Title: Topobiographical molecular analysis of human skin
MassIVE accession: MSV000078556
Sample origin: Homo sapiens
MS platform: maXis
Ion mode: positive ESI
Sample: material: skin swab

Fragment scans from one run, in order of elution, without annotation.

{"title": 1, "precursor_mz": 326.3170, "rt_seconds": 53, "mz_array": [103.0769, 105.0686, 111.1161, 125.1314, 137.1355, 179.1796, 187.1680, 192.1869, 195.1307, 267.2653, 285.2775, 286.2829, 303.2961, 304.3008], "intensity_array": [6, 7, 9, 7, 7, 7, 7, 7, 8, 14, 100, 26, 18, 9]}

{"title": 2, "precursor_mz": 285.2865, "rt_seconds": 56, "mz_array": [97.1029, 117.0910, 125.0972, 131.1057, 143.1057, 153.1236, 154.1346, 165.1536, 167.1441, 173.1523, 187.1679, 215.1973, 229.2246, 233.2110], "intensity_array": [51, 100, 45, 55, 46, 63, 34, 34, 67, 58, 40, 63, 42, 67]}

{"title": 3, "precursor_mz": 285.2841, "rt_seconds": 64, "mz_array": [91.0636, 97.0991, 103.0739, 111.0804, 117.0917, 118.0963, 121.0985, 135.1136, 145.1240, 153.1263, 163.1519, 167.1386, 173.1559, 177.1633], "intensity_array": [35, 32, 87, 52, 45, 52, 51, 71, 100, 44, 79, 44, 100, 47]}

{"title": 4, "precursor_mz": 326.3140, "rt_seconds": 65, "mz_array": [103.0830, 123.1160, 125.0958, 125.1327, 215.1992, 248.2377, 249.2489, 265.2500, 267.2682, 268.2710, 285.2776, 286.2838, 303.2874, 304.2999], "intensity_array": [5, 8, 7, 6, 6, 5, 5, 5, 21, 8, 100, 12, 16, 7]}

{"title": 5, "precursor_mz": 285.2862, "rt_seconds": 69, "mz_array": [101.0606, 103.0730, 109.1005, 111.1143, 121.1031, 135.1161, 139.1094, 149.1360, 163.1452, 173.1544, 201.1829, 215.1969, 229.2144, 265.2485], "intensity_array": [28, 100, 40, 71, 34, 34, 40, 30, 38, 42, 38, 40, 28, 46]}

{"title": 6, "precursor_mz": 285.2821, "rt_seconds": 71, "mz_array": [103.0750, 117.0907, 125.0951, 135.1151, 139.1075, 143.1024, 151.1499, 159.1362, 163.1469, 181.1611, 187.1706, 191.1808, 201.1875, 265.2549], "intensity_array": [53, 66, 56, 94, 52, 48, 52, 100, 62, 56, 53, 64, 72, 58]}

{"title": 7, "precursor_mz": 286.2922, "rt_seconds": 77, "mz_array": [103.0757, 109.1029, 117.0900, 125.0965, 137.1308, 139.1079, 153.1309, 167.1393, 171.1363, 181.1604, 187.1741, 216.2007, 233.2188, 247.2419], "intensity_array": [52, 56, 100, 78, 62, 54, 89, 56, 65, 51, 49, 51, 70, 79]}

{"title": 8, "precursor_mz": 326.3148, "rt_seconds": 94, "mz_array": [99.0794, 103.0748, 121.0989, 123.1168, 139.1111, 151.1474, 159.1329, 219.2153, 229.2115, 249.2576, 285.2780, 286.2822, 303.2901, 304.2896], "intensity_array": [10, 15, 9, 16, 8, 12, 9, 8, 9, 8, 100, 18, 25, 22]}

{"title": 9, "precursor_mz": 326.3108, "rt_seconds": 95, "mz_array": [99.0795, 109.1002, 111.1147, 123.1173, 131.1100, 159.1355, 181.1593, 229.2134, 267.2675, 268.2720, 285.2781, 286.2793, 303.2866, 304.2901], "intensity_array": [6, 11, 5, 5, 5, 6, 5, 5, 20, 9, 100, 22, 32, 11]}

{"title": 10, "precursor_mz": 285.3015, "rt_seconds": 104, "mz_array": [97.1025, 101.0607, 103.0751, 107.0864, 109.1029, 117.0922, 121.0987, 125.0980, 149.1362, 153.1281, 159.1360, 177.1678, 215.1986, 247.2373], "intensity_array": [45, 61, 51, 76, 51, 96, 43, 78, 86, 86, 67, 100, 47, 86]}

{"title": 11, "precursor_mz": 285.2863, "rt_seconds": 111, "mz_array": [101.0683, 103.0751, 117.0886, 121.1007, 125.0949, 131.1072, 139.1117, 145.1187, 153.1253, 154.1319, 177.1609, 201.1874, 239.0431, 247.2446], "intensity_array": [34, 100, 33, 41, 65, 47, 57, 37, 61, 32, 38, 44, 32, 38]}

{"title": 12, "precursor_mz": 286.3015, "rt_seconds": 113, "mz_array": [97.1004, 103.0742, 109.0986, 122.0985, 123.1134, 125.0943, 131.1135, 135.1173, 139.1091, 143.1365, 149.1326, 187.1677, 201.1807, 229.2244], "intensity_array": [74, 91, 77, 66, 100, 66, 74, 74, 71, 66, 86, 69, 97, 74]}

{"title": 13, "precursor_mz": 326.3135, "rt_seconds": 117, "mz_array": [95.0892, 97.1004, 141.1597, 149.1327, 165.1680, 169.1988, 222.0116, 234.8867, 249.2534, 267.2672, 283.2604, 285.2776, 286.2783, 303.2885], "intensity_array": [6, 10, 6, 6, 6, 5, 6, 6, 6, 7, 5, 100, 10, 16]}

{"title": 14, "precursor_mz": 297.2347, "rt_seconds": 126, "mz_array": [117.0895, 131.1057, 141.1220, 149.1168, 168.0898, 191.0090, 239.0123, 239.2346, 254.9577, 256.0191, 257.2470, 258.2499, 275.2578, 276.2635], "intensity_array": [47, 41, 8, 100, 10, 8, 10, 17, 9, 15, 55, 13, 23, 13]}

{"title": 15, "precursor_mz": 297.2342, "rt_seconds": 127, "mz_array": [95.0846, 103.0748, 117.0889, 118.0906, 129.0874, 131.1051, 135.1151, 149.1169, 168.0912, 239.0094, 239.2376, 257.2460, 258.2495, 275.2541], "intensity_array": [11, 15, 39, 17, 11, 18, 11, 100, 18, 13, 22, 46, 31, 31]}

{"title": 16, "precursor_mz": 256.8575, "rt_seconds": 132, "mz_array": [102.0930, 103.0889, 111.0783, 113.0947, 125.0935, 153.1275, 165.1119, 193.1360, 195.9033, 201.1838, 203.0408, 219.2110, 223.8134, 245.1741], "intensity_array": [79, 79, 76, 61, 64, 100, 79, 64, 64, 76, 67, 73, 94, 88]}

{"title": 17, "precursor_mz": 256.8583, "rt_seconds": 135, "mz_array": [102.0895, 103.0737, 107.0843, 149.1334, 153.1288, 159.1355, 161.0498, 173.1212, 177.1613, 188.9701, 193.1374, 219.2076, 229.0580, 254.2091], "intensity_array": [51, 43, 36, 26, 27, 31, 28, 31, 27, 28, 100, 26, 31, 31]}

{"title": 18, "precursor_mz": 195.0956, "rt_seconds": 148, "mz_array": [105.0330, 110.9759, 133.0801, 137.0566, 151.0630, 176.9803, 177.0597, 193.0729], "intensity_array": [55, 89, 43, 52, 59, 43, 100, 89]}

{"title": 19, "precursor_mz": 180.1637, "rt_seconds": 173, "mz_array": [101.0970, 107.0699, 113.0361, 119.0551, 126.0432, 128.0576, 141.0658, 145.0150, 153.0657, 154.0744, 160.0943, 163.0260, 163.1324, 164.1358], "intensity_array": [14, 83, 7, 14, 18, 15, 12, 10, 8, 62, 7, 25, 100, 9]}

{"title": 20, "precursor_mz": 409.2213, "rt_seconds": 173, "mz_array": [111.0117, 113.0266, 129.0213, 131.0358, 147.0304, 149.0458, 185.1162, 201.0778, 219.0887, 247.0842, 248.0884, 265.0942, 363.2062, 364.2166], "intensity_array": [7, 6, 5, 17, 6, 6, 7, 11, 7, 100, 17, 27, 8, 6]}

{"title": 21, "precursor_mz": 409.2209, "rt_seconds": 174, "mz_array": [113.0273, 129.0196, 131.0369, 147.0336, 149.0515, 157.0533, 175.0622, 247.0843, 248.0903, 249.0833, 265.0964, 266.0987, 363.2042, 364.2036], "intensity_array": [26, 14, 13, 16, 9, 8, 9, 100, 18, 9, 40, 11, 18, 9]}

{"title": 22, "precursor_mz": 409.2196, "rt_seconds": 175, "mz_array": [111.0147, 131.0360, 157.0547, 167.0574, 184.1100, 185.1155, 237.1066, 247.0855, 248.0894, 265.0945, 327.0091, 351.0750, 363.2078, 364.2018], "intensity_array": [10, 18, 8, 14, 8, 10, 12, 100, 44, 34, 9, 9, 14, 15]}

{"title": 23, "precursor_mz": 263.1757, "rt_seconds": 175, "mz_array": [119.0543, 149.0477, 154.0742, 169.1009, 175.0622, 182.1061, 183.1082, 184.1019, 201.0828, 219.0911, 231.1786, 232.0364, 235.0610, 237.1003], "intensity_array": [8, 5, 5, 5, 10, 100, 8, 12, 8, 13, 5, 6, 12, 8]}

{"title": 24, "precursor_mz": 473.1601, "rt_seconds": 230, "mz_array": [118.0014, 160.9883, 178.9968, 197.0121, 215.0217, 235.9120, 279.0521, 280.0584, 281.0461, 296.2796, 297.0645, 298.0660, 315.0742, 350.0361], "intensity_array": [7, 11, 12, 16, 39, 9, 83, 18, 8, 7, 100, 13, 13, 8]}

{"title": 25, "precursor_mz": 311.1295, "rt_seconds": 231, "mz_array": [105.0312, 106.0328, 179.0033, 197.0105, 212.1036, 214.0752, 215.0189, 216.0208, 221.9636, 223.0787, 230.0855, 232.0869, 242.0219, 283.0766], "intensity_array": [29, 12, 21, 16, 13, 16, 19, 13, 14, 100, 12, 23, 15, 33]}

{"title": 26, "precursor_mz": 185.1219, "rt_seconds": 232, "mz_array": [113.9613, 116.0021, 117.9583, 119.0903, 128.1008, 133.9461, 141.9642, 143.9324, 143.9939, 144.9981, 145.1015, 145.9333, 147.0330, 163.1154], "intensity_array": [37, 45, 41, 37, 43, 39, 45, 39, 47, 49, 77, 39, 63, 100]}

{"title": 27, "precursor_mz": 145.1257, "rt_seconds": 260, "mz_array": [103.0755, 104.0095, 104.0866, 109.1009, 115.0743, 117.0909, 143.0981], "intensity_array": [100, 35, 33, 72, 83, 58, 42]}

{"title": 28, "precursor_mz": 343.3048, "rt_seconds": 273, "mz_array": [104.0683, 132.8781, 163.0829, 237.9836, 240.2310, 241.2357], "intensity_array": [4, 5, 5, 4, 100, 14]}

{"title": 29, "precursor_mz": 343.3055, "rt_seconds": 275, "mz_array": [163.0736, 240.2301, 241.2355, 269.2866, 272.0931, 303.8212, 305.0874, 341.2408, 341.3087], "intensity_array": [34, 100, 22, 6, 6, 5, 5, 5, 7]}

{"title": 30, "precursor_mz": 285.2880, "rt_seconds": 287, "mz_array": [141.1266, 243.2260, 260.1262, 268.2597, 272.9365, 283.0095], "intensity_array": [53, 55, 53, 100, 76, 50]}
